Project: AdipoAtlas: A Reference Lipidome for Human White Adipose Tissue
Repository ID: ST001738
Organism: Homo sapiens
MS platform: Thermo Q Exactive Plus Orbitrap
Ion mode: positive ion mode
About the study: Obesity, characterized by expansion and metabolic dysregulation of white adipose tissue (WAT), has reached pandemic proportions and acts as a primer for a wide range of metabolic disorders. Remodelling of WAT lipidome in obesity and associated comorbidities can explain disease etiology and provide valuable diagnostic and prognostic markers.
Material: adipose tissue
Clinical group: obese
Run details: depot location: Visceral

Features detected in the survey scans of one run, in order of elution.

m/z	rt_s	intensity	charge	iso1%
202.109	65	3.0e5	-	-
208.156	65	2.6e5	-	-
794.590	65	2.2e5	-	-
219.135	65	2.0e5	-	-
874.573	66	1.3e6	1	50
818.583	66	7.7e5	1	52
402.233	66	7.3e5	-	-
235.169	66	3.8e5	-	-
509.356	66	3.8e5	2	86
846.614	66	3.3e5	-	-
418.309	66	2.5e5	-	-
160.973	66	2.4e5	-	-
214.095	66	2.3e5	-	-
225.123	66	2.1e5	-	-
863.628	66	1.9e6	1	26
732.546	66	1.5e6	-	-
972.734	66	1.4e6	1	56
746.561	66	9.4e5	1	49
482.834	66	7.8e5	-	-
752.515	66	6.6e5	1	43
450.342	66	6.5e5	-	-
718.530	66	6.3e5	-	-
348.203	66	6.1e5	-	-
411.222	66	5.7e5	-	-
878.599	66	4.5e5	-	-
317.211	66	3.5e5	-	-
344.172	66	3.1e5	-	-
321.131	67	9.2e5	-	-
496.348	67	5.4e5	-	-
678.471	67	4.1e5	-	-
235.129	67	2.4e5	-	-
245.078	67	2.4e5	-	-
216.096	67	2.1e5	-	-
247.210	67	5.1e5	-	-
324.207	67	2.2e5	-	-
207.088	68	1.9e6	1	10
482.332	68	1.4e6	-	-
404.293	68	7.4e5	2	49
255.064	68	4.2e5	-	-
269.159	68	3.9e5	-	-
286.186	68	2.6e5	-	-
218.092	68	2.4e5	-	-
412.305	68	2.3e5	-	-
216.095	68	2.2e5	-	-
439.314	68	2.8e5	-	-
242.129	68	2.6e5	-	-
168.113	68	2.5e5	-	-
232.083	69	5.6e5	-	-
354.072	69	4.0e5	-	-
496.850	69	3.3e5	-	-
414.295	69	2.8e5	-	-
153.139	69	2.7e5	-	-
188.118	69	2.6e5	-	-
563.364	69	2.5e5	3	136
302.209	69	2.2e5	-	-
249.097	69	2.1e5	-	-
790.552	69	2.5e6	1	48
158.154	69	1.6e6	-	-
918.599	69	7.9e5	-	-
776.572	69	7.5e5	-	-
788.551	69	6.7e5	1	54
216.069	69	6.3e5	-	-
704.515	69	5.7e5	1	34
810.557	69	5.4e5	-	-
402.270	69	4.5e5	-	-
231.124	69	3.8e5	-	-
294.156	69	3.4e5	-	-
304.177	69	3.2e5	-	-
439.350	69	3.0e5	-	-
715.001	69	3.0e5	-	-
692.988	69	3.0e5	-	-
425.334	69	2.7e5	-	-
286.201	69	2.6e5	-	-
467.847	69	2.4e5	-	-
244.227	69	2.4e5	-	-
470.794	69	2.4e5	-	-
518.317	69	2.4e5	-	-
467.345	69	2.3e5	-	-
209.128	69	2.2e5	-	-
459.803	69	2.1e5	-	-
397.303	70	1.2e6	-	-
568.457	70	8.3e5	1	39
385.379	70	8.1e5	-	-
404.311	70	6.8e5	-	-
233.165	70	4.9e5	-	-
298.186	70	3.9e5	-	-
521.354	70	3.4e5	-	-
161.065	70	2.6e5	-	-
483.335	70	2.1e5	-	-
381.143	70	2.0e5	-	-
163.098	70	2.0e6	-	-
165.077	70	5.1e5	-	-
422.774	70	3.2e5	-	-
338.421	70	2.3e5	-	-
278.186	71	4.5e5	-	-
352.231	71	3.6e5	-	-
179.093	71	2.7e5	-	-
166.097	71	2.5e5	-	-
411.319	71	2.2e5	-	-
397.805	71	6.1e5	-	-
